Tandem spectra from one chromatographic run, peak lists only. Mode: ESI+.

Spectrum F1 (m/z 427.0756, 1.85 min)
**> 50 %** 261.0276 279.0378
**15–50 %** 243.0174 291.0379 321.0486
**4–15 %** 158.9965 170.9963 177.0070 182.9971 189.0065 201.0068 219.0175 247.0128 265.0226 273.0269 321.0840 351.0588 427.0742
**≤ 4 %** 98.9760 139.1477 193.0016 205.0021 231.0189 237.0280 297.0492 306.9899 309.0498 333.0486 381.0700 390.2857

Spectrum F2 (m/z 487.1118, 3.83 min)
**> 50 %** 327.0744
**15–50 %** 309.0635 459.1175 487.1136
**4–15 %** 219.0171 237.0279 441.1031

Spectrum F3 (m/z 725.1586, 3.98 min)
**> 50 %** 551.1061
**15–50 %** 533.0955
**4–15 %** 293.0319 311.0435 339.0381 387.0755 415.0705 515.0826 619.1306 661.1404 679.1505
**≤ 4 %** 321.0271 369.0635 381.0471 389.0517 397.0567 413.0783 441.0710 569.1158 574.1193 593.1500 718.6890 725.1519

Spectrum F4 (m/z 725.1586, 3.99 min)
**> 50 %** 551.1057
**15–50 %** 311.0432 387.0742 415.0684 533.0950
**4–15 %** 160.0681 269.0331 273.0270 281.8822 288.1528 293.0334 297.0285 339.0386 363.0367 369.0632 381.0485 397.0562 407.0648 410.1601 423.7284 441.0693 543.7173
**≤ 4 %** 55.9911 171.0767

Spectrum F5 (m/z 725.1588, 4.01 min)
**> 50 %** 533.0945 551.1063
**15–50 %** 163.0392 254.1008 293.0325 311.0451 387.0761 415.0708
**4–15 %** 85.0294 156.8148 164.0423 232.9431 233.8131 255.1058 279.0179 297.0275 339.0399 369.0658 397.0583 407.0654 473.2509 515.0867 569.1125

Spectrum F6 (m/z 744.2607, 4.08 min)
**> 50 %** 274.1183
**15–50 %** 256.1077
**4–15 %** 152.9853 163.0387 179.1625 190.8675 325.0935
**≤ 4 %** 154.9884

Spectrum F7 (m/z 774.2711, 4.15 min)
**> 50 %** 596.1863 742.2444
**15–50 %** 163.0387 272.1029
**4–15 %** 256.1080 274.1190 325.0909 373.8341 596.0917 686.4965
**≤ 4 %** 61.8972 85.0289 88.0593 114.8898 641.9786

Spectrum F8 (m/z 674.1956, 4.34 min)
**> 50 %** 163.0387
**15–50 %** 164.0421 165.0440 325.0914 326.0944 327.0966 565.1218
**4–15 %** 129.0546 415.0686 533.0954 547.1105 601.1652
**≤ 4 %** 97.0286 135.0439 147.0651 153.0545 181.0495 309.0913 311.0442 356.0935 387.0745 512.1252 518.1360 566.1202 585.1533 674.1946

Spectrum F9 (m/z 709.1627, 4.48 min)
**> 50 %** 535.1107
**15–50 %** 517.0989
**4–15 %** 161.0360 180.1179 238.1086 373.0606 489.1471 494.0792 525.3177 630.4604 646.7720 651.6360 691.1937

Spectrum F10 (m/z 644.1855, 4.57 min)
**> 50 %** 163.0387
**15–50 %** 164.0421 165.0438 517.1013
**4–15 %** 129.0546 325.0913 326.0945 327.0969 332.0828
**≤ 4 %** 164.0912 355.0695 373.0798 535.1124 571.1555

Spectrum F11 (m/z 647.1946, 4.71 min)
**> 50 %** 647.1927
**4–15 %** 55.8991 108.0079 376.2981 501.1342 596.1403

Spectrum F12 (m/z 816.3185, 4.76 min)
**> 50 %** 596.1873 742.2452
**4–15 %** 249.7607 268.1647 272.1021 274.1176 792.0082
**≤ 4 %** 81.0224 120.0671

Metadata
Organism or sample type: Hemigraphis
MS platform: Orbitrap Fusion
Study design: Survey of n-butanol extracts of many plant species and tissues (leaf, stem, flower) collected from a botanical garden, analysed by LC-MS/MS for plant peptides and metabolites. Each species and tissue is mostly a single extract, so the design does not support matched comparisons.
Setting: botanical garden, adult live plants
Material: flower
Title: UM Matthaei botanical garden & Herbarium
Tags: Plant peptides
MassIVE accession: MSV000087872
